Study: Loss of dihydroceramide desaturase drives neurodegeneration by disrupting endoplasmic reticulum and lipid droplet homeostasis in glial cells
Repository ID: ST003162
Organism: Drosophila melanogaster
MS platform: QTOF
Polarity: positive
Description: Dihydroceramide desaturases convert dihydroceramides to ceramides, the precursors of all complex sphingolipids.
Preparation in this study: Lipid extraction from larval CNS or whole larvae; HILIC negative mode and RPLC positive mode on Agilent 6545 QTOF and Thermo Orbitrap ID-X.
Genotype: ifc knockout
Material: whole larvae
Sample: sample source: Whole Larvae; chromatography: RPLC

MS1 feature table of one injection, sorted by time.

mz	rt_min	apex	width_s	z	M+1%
282.279	15.98	1.4e3	7	-	-
1188.797	15.99	2.6e3	9	-	-
1149.791	15.99	2.4e3	8	2	105
1122.819	15.99	2.2e3	9	-	-
1180.784	15.99	1.5e3	8	2	83
819.516	15.99	1.5e3	9	2	86
1185.790	15.99	1.5e3	9	-	-
1219.281	15.99	1.3e3	3	-	-
930.499	16.00	3.5e3	11	-	-
1163.298	16.00	2.7e3	9	-	-
852.504	16.00	2.3e3	10	-	-
874.487	16.00	2.2e3	11	1	55
786.575	16.00	1.6e3	9	-	-
1220.283	16.00	1.6e3	2	-	-
777.591	16.00	1.5e3	3	-	-
840.514	16.01	3.6e3	6	-	-
891.513	16.01	2.7e3	4	-	-
815.498	16.01	1.5e3	3	-	-
57.070	16.01	1.3e3	3	-	-
649.527	16.01	1.3e3	5	-	-
186.222	16.02	1.5e3	4	-	-
705.525	16.02	1.5e3	5	-	-
1489.596	16.02	1.4e3	3	-	-
936.502	16.02	1.3e3	3	-	-
953.484	16.02	1.3e3	2	-	-
685.624	16.02	1.2e3	4	-	-
724.489	16.02	1.5e3	4	-	-
88.088	16.02	1.4e3	2	-	-
942.524	16.02	1.4e3	4	-	-
1133.318	16.03	6.3e3	3	2	113
586.540	16.03	2.9e3	3	1	45
545.420	16.03	1.6e3	2	-	-
1499.087	16.03	1.4e3	3	2	153
526.442	16.03	1.3e3	4	-	-
569.374	16.03	1.3e3	3	-	-
485.420	16.04	6.7e3	5	1	31
575.390	16.04	2.7e3	4	-	-
516.426	16.04	2.3e3	13	-	-
339.345	16.04	1.5e3	5	-	-
296.258	16.04	1.5e3	7	-	-
1123.327	16.04	1.4e3	3	-	-
122.054	16.04	1.3e3	3	-	-
1512.096	16.05	5.5e3	5	1	118
757.055	16.05	5.4e3	5	1	29
859.530	16.05	4.1e3	5	1	54
1512.599	16.05	2.1e3	2	1	66
131.162	16.05	1.8e3	6	-	-
881.508	16.05	1.6e3	2	-	-
1175.804	16.05	1.5e3	2	2	83
578.479	16.05	1.4e3	3	-	-
100.076	16.05	1.3e3	3	-	-
1177.305	16.05	1.2e3	5	2	99
1146.325	16.06	7.6e3	4	2	146
854.575	16.06	5.8e3	7	1	61
838.508	16.06	4.9e3	3	-	-
917.529	16.06	2.1e3	4	-	-
900.503	16.06	1.6e3	3	-	-
978.496	16.06	1.4e3	3	-	-
1170.321	16.06	1.4e3	2	-	-
837.548	16.07	7.6e3	6	1	58
1514.609	16.07	4.2e3	5	2	115
1169.822	16.07	2.0e3	2	-	-
1189.315	16.07	2.5e3	14	2	74
1525.104	16.08	2.6e3	7	2	170
771.568	16.08	2.2e3	13	-	-
542.442	16.09	1.8e3	6	-	-
1578.095	16.09	1.4e3	2	-	-
1227.317	16.09	1.3e3	2	-	-
1156.826	16.11	3.8e3	12	2	79
760.420	16.11	2.7e3	3	-	-
1530.122	16.11	2.0e3	11	-	-
1541.121	16.11	5.0e3	11	-	-
777.544	16.11	4.3e3	12	2	104
1568.094	16.11	2.2e3	12	1	89
1572.606	16.11	2.1e3	10	1	79
1569.597	16.11	2.0e3	11	1	64
1148.339	16.12	7.3e3	11	2	142
1546.598	16.12	1.6e3	6	2	123
1535.101	16.12	1.2e3	8	2	189
1156.324	16.13	2.5e3	12	-	-
398.763	16.13	2.1e3	13	-	-
1191.321	16.13	2.0e3	13	-	-
1161.339	16.14	5.7e3	13	-	-
1194.828	16.14	1.5e3	12	-	-
1581.603	16.14	1.5e3	11	-	-
1572.104	16.14	1.4e3	10	1	150
1606.096	16.14	1.4e3	13	2	99
540.461	16.15	2.8e3	24	-	-
1570.100	16.15	2.0e3	10	-	-
1567.593	16.15	1.7e3	12	1	105
664.491	16.16	5.4e3	7	1	47
771.065	16.16	4.2e3	13	-	-
1183.832	16.16	3.1e3	13	-	-
1184.333	16.16	1.7e3	12	-	-
1581.101	16.16	1.7e3	13	-	-
1224.814	16.16	1.7e3	9	-	-
827.546	16.16	1.6e3	15	-	-
1193.827	16.16	3.8e3	13	2	81
1190.317	16.16	2.2e3	12	2	119
1167.318	16.16	1.5e3	14	1	113
